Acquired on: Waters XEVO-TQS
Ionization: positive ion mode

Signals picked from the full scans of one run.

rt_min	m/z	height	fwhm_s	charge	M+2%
1.75	284.621	3.9e6	31	-	-
1.75	227.822	3.0e6	18	-	-
1.78	59.779	3.5e7	14	-	-
1.78	268.100	1.2e7	84	-	-
1.78	270.277	1.0e7	61	-	-
1.78	270.213	9.9e6	75	-	-
1.78	267.524	9.6e6	61	-	-
1.78	300.565	9.5e6	14	-	-
1.78	139.129	8.6e6	31	-	-
1.78	139.001	7.4e6	43	-	-
1.78	270.405	7.1e6	24	-	-
1.78	138.681	5.6e6	55	-	-
1.78	55.809	5.3e6	12	-	-
1.78	279.434	4.9e6	45	-	-
1.78	283.788	4.8e6	10	-	-
1.78	283.852	4.6e6	16	-	-
1.78	56.257	3.8e6	8	-	-
1.78	284.429	3.5e6	10	-	-
1.78	284.557	3.0e6	10	-	-
1.82	59.715	3.2e7	16	-	-
1.82	59.075	3.0e7	14	-	-
1.82	59.011	2.9e7	14	-	-
1.82	59.651	2.8e7	14	-	-
1.82	162.056	2.5e7	39	-	-
1.82	59.587	2.5e7	16	-	-
1.82	60.356	2.3e7	14	-	-
1.82	161.543	2.1e7	37	-	-
1.82	59.523	1.9e7	14	-	-
1.82	270.021	1.3e7	37	-	-
1.82	163.785	1.3e7	37	-	-
1.82	163.977	1.2e7	37	-	-
1.82	164.041	1.2e7	35	-	-
1.82	269.957	1.1e7	59	-	-
1.82	269.893	1.1e7	59	-	-
1.82	163.849	1.1e7	43	-	-
1.82	270.085	1.1e7	59	-	-
1.82	268.292	1.1e7	59	-	-
1.82	270.149	1.1e7	57	-	-
1.82	267.652	9.8e6	59	-	-
1.82	173.455	9.7e6	35	-	-
1.82	270.341	9.7e6	20	-	-
1.82	138.937	8.7e6	20	-	-
1.82	163.593	8.6e6	37	-	-
1.82	128.178	8.5e6	77	-	-
1.82	163.528	8.4e6	43	-	-
1.82	139.449	8.3e6	41	-	-
1.82	173.583	7.5e6	18	-	-
1.82	268.484	6.7e6	10	-	-
1.82	268.420	6.6e6	29	-	-
1.82	127.858	6.4e6	86	-	-
1.82	252.988	6.3e6	67	-	-
1.82	251.323	5.5e6	37	-	-
1.82	128.434	5.2e6	86	-	-
1.82	55.937	5.2e6	14	-	-
1.82	56.129	4.9e6	12	-	-
1.82	197.405	3.7e6	37	-	-
1.85	162.120	2.7e7	35	-	-
1.85	161.927	2.7e7	37	-	-
1.85	180.691	2.7e7	237	-	-
1.85	161.992	2.7e7	39	-	-
1.85	161.863	2.7e7	37	-	-
1.85	161.799	2.6e7	37	-	-
1.85	161.671	2.4e7	35	-	-
1.85	162.248	2.4e7	37	-	-
1.85	162.184	2.4e7	37	-	-
1.85	161.735	2.3e7	37	-	-
1.85	161.607	1.9e7	37	-	-
1.85	58.627	1.8e7	14	-	-
1.85	162.376	1.7e7	14	-	-
1.85	161.479	1.6e7	37	-	-
1.85	146.302	1.5e7	12	-	-
1.85	59.459	1.5e7	14	-	-
1.85	162.440	1.4e7	12	-	-
1.85	163.913	1.3e7	35	-	-
1.85	164.105	1.2e7	37	-	-
1.85	164.169	1.2e7	37	-	-
1.85	163.721	1.2e7	43	-	-
1.85	164.233	1.0e7	37	-	-
1.85	163.657	9.6e6	22	-	-
1.85	162.504	8.3e6	12	-	-
1.85	161.415	8.0e6	18	-	-
1.85	138.873	7.3e6	14	-	-
1.85	128.114	7.2e6	45	-	-
1.85	250.811	6.7e6	53	-	-
1.85	251.259	6.5e6	33	-	-
1.85	270.469	6.5e6	18	-	-
1.85	162.568	6.4e6	8	-	-
1.85	164.425	6.4e6	39	-	-
1.85	147.839	6.2e6	53	-	-
1.85	138.617	5.8e6	20	-	-
1.85	56.001	5.7e6	16	-	-
1.85	268.548	4.7e6	18	-	-
1.85	56.321	4.0e6	10	-	-
1.85	163.400	3.9e6	31	-	-
1.85	128.562	3.7e6	33	-	-
1.89	145.469	4.3e7	12	-	-
1.89	179.410	4.1e7	39	-	-
1.89	60.036	3.8e7	14	-	-
1.89	59.844	3.6e7	14	-	-
1.89	344.106	3.5e7	6	-	-
1.89	181.011	3.4e7	218	-	-
1.89	144.381	3.3e7	16	-	-
1.89	344.234	3.3e7	6	-	-
1.89	344.170	3.3e7	6	-	-
1.89	60.292	3.2e7	14	-	-
1.89	344.042	3.2e7	6	-	-
1.89	344.427	3.0e7	6	-	-
1.89	344.363	3.0e7	8	-	-
1.89	343.914	3.0e7	8	-	-
1.89	60.228	2.9e7	16	-	-
1.89	58.883	2.8e7	14	-	-
1.89	59.331	2.5e7	14	-	-
1.89	58.755	2.4e7	16	-	-
1.89	344.491	2.4e7	8	-	-
1.89	344.683	2.4e7	6	-	-
1.89	59.267	2.4e7	14	-	-
1.89	344.555	2.4e7	6	-	-
1.89	147.454	2.3e7	12	-	-
1.89	343.786	2.2e7	8	-	-
1.89	162.312	2.2e7	35	-	-
1.89	59.395	2.0e7	14	-	-
1.89	344.747	1.9e7	8	-	-
1.89	144.316	1.6e7	12	-	-
1.89	327.266	1.4e7	8	-	-
1.89	326.946	1.4e7	8	-	-
1.89	327.138	1.4e7	6	-	-
1.89	327.202	1.4e7	8	-	-
1.89	327.330	1.3e7	8	-	-
1.89	327.010	1.3e7	6	-	-
1.89	60.420	1.2e7	14	-	-
1.89	179.602	1.2e7	16	-	-
1.89	130.356	1.2e7	18	-	-
1.89	327.074	1.2e7	6	-	-
1.89	326.882	1.2e7	8	-	-
1.89	130.163	1.2e7	22	-	-
1.89	144.252	1.1e7	16	-	-
1.89	326.754	1.1e7	12	-	-
1.89	147.519	1.1e7	14	-	-
1.89	164.361	1.1e7	12	-	-
1.89	139.257	9.9e6	16	-	-
1.89	139.193	9.4e6	27	-	-
1.89	164.297	9.4e6	20	-	-
1.89	138.809	9.3e6	16	-	-
1.89	326.818	9.3e6	8	-	-
1.89	327.715	8.7e6	18	-	-
1.89	139.321	8.6e6	14	-	-
1.89	139.065	8.2e6	20	-	-
1.89	128.242	8.1e6	37	-	-
1.89	139.385	8.1e6	39	-	-
1.89	138.745	7.1e6	43	-	-
1.89	130.612	7.1e6	14	-	-
1.89	180.307	6.6e6	37	-	-
1.89	163.464	6.0e6	33	-	-
1.89	60.932	5.9e6	39	-	-
1.89	147.711	5.7e6	10	-	-
1.89	253.372	5.5e6	41	-	-
1.89	144.060	5.3e6	8	-	-
1.89	251.451	5.1e6	10	-	-
1.89	179.794	4.7e6	39	-	-
1.89	58.434	4.7e6	10	-	-
1.89	60.484	4.1e6	10	-	-
1.89	129.203	3.8e6	16	-	-
1.89	161.351	3.7e6	8	-	-
1.89	181.972	3.5e6	35	-	-
1.89	270.533	3.4e6	14	-	-
1.89	138.553	3.2e6	37	-	-
1.89	284.365	3.1e6	14	-	-
1.92	343.978	3.2e7	8	-	-
1.92	344.298	3.1e7	8	-	-
1.92	343.850	2.6e7	8	-	-
1.92	343.722	1.7e7	8	-	-
1.92	130.035	1.6e7	18	-	-
1.92	130.227	1.4e7	18	-	-
1.92	130.292	1.3e7	22	-	-
1.92	130.099	1.2e7	22	-	-
1.92	129.971	1.2e7	18	-	-
1.92	327.394	1.1e7	8	-	-
1.92	130.484	1.0e7	18	-	-
1.92	130.420	9.6e6	24	-	-
1.92	343.658	9.1e6	8	-	-
1.92	173.134	8.8e6	65	-	-
1.92	129.779	8.8e6	20	-	-
1.92	129.715	7.8e6	20	-	-
1.92	130.548	7.1e6	16	-	-
1.92	180.115	6.9e6	37	-	-
1.92	252.732	6.2e6	57	-	-
1.92	173.647	6.1e6	20	-	-
1.92	253.308	5.9e6	61	-	-
1.92	55.873	5.1e6	12	-	-
1.92	127.730	5.1e6	69	-	-
1.92	178.321	4.7e6	16	-	-
1.92	172.110	4.4e6	43	-	-
1.92	245.112	3.8e6	33	-	-
1.92	244.920	3.7e6	37	-	-
1.92	242.999	3.6e6	12	-	-
1.92	244.535	3.4e6	16	-	-
1.95	129.843	1.2e7	22	-	-
1.95	129.907	1.1e7	22	-	-
1.95	269.637	8.7e6	61	-	-
1.95	129.651	7.0e6	18	-	-
